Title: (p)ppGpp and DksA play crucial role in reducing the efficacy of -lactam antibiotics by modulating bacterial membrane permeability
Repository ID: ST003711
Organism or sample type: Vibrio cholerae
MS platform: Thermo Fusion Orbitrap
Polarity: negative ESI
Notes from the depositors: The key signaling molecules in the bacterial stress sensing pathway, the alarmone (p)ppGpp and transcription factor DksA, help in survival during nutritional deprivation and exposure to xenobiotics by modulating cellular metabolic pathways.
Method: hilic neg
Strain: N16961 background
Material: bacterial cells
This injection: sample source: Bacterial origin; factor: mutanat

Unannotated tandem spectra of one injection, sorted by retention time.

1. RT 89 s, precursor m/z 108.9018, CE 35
picco 108.9014 int. 100 / picco 70.5034 int. 96 / picco 107.2609 int. 92 / picco 93.7392 int. 88 / picco 89.4320 int. 86 / picco 78.5722 int. 86 / picco 74.6399 int. 80 / picco 94.1568 int. 72

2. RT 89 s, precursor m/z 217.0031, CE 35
picco 59.0135 int. 100 / picco 174.9919 int. 21 / picco 217.0032 int. 5 / picco 74.3684 int. 5 / picco 64.5172 int. 5 / picco 64.6208 int. 5 / picco 63.3152 int. 5 / picco 71.4207 int. 5 / picco 72.7140 int. 5 / picco 58.8097 int. 5 / picco 74.5293 int. 4 / picco 62.1139 int. 4 / picco 51.3331 int. 4

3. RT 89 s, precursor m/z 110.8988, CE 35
picco 66.8271 int. 100 / picco 81.2601 int. 97 / picco 76.8387 int. 96 / picco 53.7556 int. 83 / picco 62.8129 int. 81 / picco 82.5548 int. 76

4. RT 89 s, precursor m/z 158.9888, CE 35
picco 59.0135 int. 100 / picco 61.0176 int. 4 / picco 60.0167 int. 2 / picco 116.9278 int. 2

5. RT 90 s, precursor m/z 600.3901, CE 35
picco 600.3892 int. 100 / picco 108.9015 int. 5 / picco 110.8987 int. 3 / picco 537.4384 int. 3 / picco 265.7021 int. 3 / picco 302.8598 int. 3 / picco 212.9439 int. 3 / picco 79.0522 int. 2

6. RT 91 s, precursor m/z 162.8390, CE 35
picco 162.8385 int. 100 / picco 68.0098 int. 24 / picco 54.3464 int. 21 / picco 60.4669 int. 21 / picco 51.3303 int. 20 / picco 84.8177 int. 19 / picco 90.4225 int. 19 / picco 69.0295 int. 19 / picco 89.4602 int. 18

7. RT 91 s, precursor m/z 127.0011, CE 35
picco 59.0135 int. 100 / picco 83.0496 int. 13 / picco 84.3316 int. 9 / picco 61.4372 int. 8 / picco 124.1448 int. 7 / picco 100.3400 int. 7 / picco 72.6856 int. 7 / picco 124.1806 int. 7 / picco 80.6937 int. 7 / picco 102.7390 int. 7 / picco 74.8356 int. 7 / picco 58.3591 int. 6 / picco 80.2161 int. 6 / picco 69.4011 int. 6

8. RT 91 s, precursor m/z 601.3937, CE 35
picco 601.3922 int. 100 / picco 292.7028 int. 10 / picco 109.9902 int. 9 / picco 130.0919 int. 8 / picco 219.8164 int. 8 / picco 451.4862 int. 8 / picco 119.9937 int. 8 / picco 88.9929 int. 8 / picco 112.0121 int. 8

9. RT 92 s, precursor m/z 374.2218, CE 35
picco 374.2201 int. 100 / picco 108.9013 int. 32 / picco 232.1086 int. 24 / picco 92.9274 int. 20 / picco 94.9245 int. 16 / picco 147.0656 int. 15 / picco 59.0133 int. 14 / picco 187.8850 int. 12 / picco 116.8969 int. 12 / picco 188.8674 int. 12 / picco 130.9063 int. 12 / picco 73.0291 int. 11 / picco 289.1807 int. 11

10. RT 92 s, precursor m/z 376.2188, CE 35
picco 376.2183 int. 100 / picco 110.8983 int. 67 / picco 118.9301 int. 53 / picco 94.9242 int. 51 / picco 57.0623 int. 38 / picco 90.0481 int. 37 / picco 157.1247 int. 36 / picco 152.0782 int. 34 / picco 285.2780 int. 34 / picco 356.7239 int. 34 / picco 108.9016 int. 33 / picco 139.8671 int. 33 / picco 163.8724 int. 32 / picco 138.9255 int. 31 / picco 137.8622 int. 30

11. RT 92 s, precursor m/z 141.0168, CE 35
picco 59.0135 int. 100

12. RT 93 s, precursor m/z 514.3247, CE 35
picco 61.9880 int. 100 / picco 108.9013 int. 5 / picco 78.9587 int. 3 / picco 489.2435 int. 2 / picco 463.3402 int. 2 / picco 255.9125 int. 2

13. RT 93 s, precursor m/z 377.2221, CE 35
picco 110.8984 int. 100 / picco 214.8512 int. 86 / picco 105.0189 int. 80 / picco 96.9830 int. 79

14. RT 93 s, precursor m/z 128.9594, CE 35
picco 100.9536 int. 100 / picco 107.9554 int. 98 / picco 67.3535 int. 97 / picco 76.6283 int. 93 / picco 86.3485 int. 93 / picco 56.2552 int. 87 / picco 80.4630 int. 84

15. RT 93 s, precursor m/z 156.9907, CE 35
picco 59.0135 int. 100

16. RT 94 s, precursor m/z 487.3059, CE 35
picco 487.3048 int. 100 / picco 108.9013 int. 5 / picco 110.8985 int. 2 / picco 451.3275 int. 2 / picco 96.0012 int. 2 / picco 318.9005 int. 2 / picco 428.9165 int. 2 / picco 388.4594 int. 1 / picco 458.0602 int. 1 / picco 101.0334 int. 1 / picco 225.9489 int. 1 / picco 108.9104 int. 1 / picco 452.8165 int. 1 / picco 93.0448 int. 1

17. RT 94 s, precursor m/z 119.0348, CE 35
picco 59.0135 int. 100

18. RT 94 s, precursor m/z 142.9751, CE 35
picco 59.0135 int. 100

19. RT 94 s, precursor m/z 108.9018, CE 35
picco 92.0410 int. 100 / picco 76.9164 int. 97 / picco 63.0532 int. 96 / picco 55.9663 int. 87

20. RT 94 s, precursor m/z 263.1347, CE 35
picco 108.9014 int. 100 / picco 110.8987 int. 41 / picco 103.9631 int. 40 / picco 67.9481 int. 35

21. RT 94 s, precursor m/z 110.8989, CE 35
picco 72.6529 int. 100 / picco 56.5797 int. 91 / picco 59.4804 int. 84

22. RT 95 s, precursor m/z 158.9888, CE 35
picco 59.0135 int. 100 / picco 61.0176 int. 5 / picco 116.9281 int. 3 / picco 60.0167 int. 2

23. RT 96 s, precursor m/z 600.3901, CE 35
picco 600.3886 int. 100 / picco 108.9016 int. 5 / picco 300.1955 int. 5 / picco 363.4301 int. 5 / picco 97.9977 int. 5 / picco 92.9276 int. 5 / picco 77.9235 int. 4 / picco 64.0954 int. 4 / picco 114.9760 int. 4

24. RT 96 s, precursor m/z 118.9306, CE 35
picco 59.0135 int. 100

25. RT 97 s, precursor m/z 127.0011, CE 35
picco 59.0135 int. 100 / picco 83.0496 int. 22 / picco 88.0556 int. 9 / picco 61.9437 int. 9

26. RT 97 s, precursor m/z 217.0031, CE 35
picco 59.0135 int. 100 / picco 174.9919 int. 18 / picco 88.0631 int. 8 / picco 179.8935 int. 7

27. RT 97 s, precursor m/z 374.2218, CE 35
picco 374.2209 int. 100 / picco 232.1084 int. 40 / picco 94.9245 int. 30 / picco 92.9275 int. 29 / picco 59.0134 int. 29 / picco 230.9446 int. 20 / picco 270.2938 int. 20 / picco 329.1901 int. 20 / picco 289.1783 int. 20 / picco 360.1652 int. 20 / picco 276.8901 int. 19 / picco 85.0668 int. 18

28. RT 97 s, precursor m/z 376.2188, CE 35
picco 376.2182 int. 100 / picco 92.9276 int. 60 / picco 94.9243 int. 47 / picco 108.9009 int. 43 / picco 323.6973 int. 38 / picco 103.0276 int. 37 / picco 346.9772 int. 37 / picco 97.9585 int. 34 / picco 122.8751 int. 34 / picco 110.8988 int. 32

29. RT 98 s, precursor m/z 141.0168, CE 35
picco 59.0135 int. 100

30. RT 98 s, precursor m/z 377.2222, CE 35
picco 92.9274 int. 100 / picco 94.9245 int. 98 / picco 340.7812 int. 95 / picco 98.9289 int. 93 / picco 95.9381 int. 86 / picco 321.9283 int. 83 / picco 148.8154 int. 75 / picco 89.9476 int. 74 / picco 115.9483 int. 74
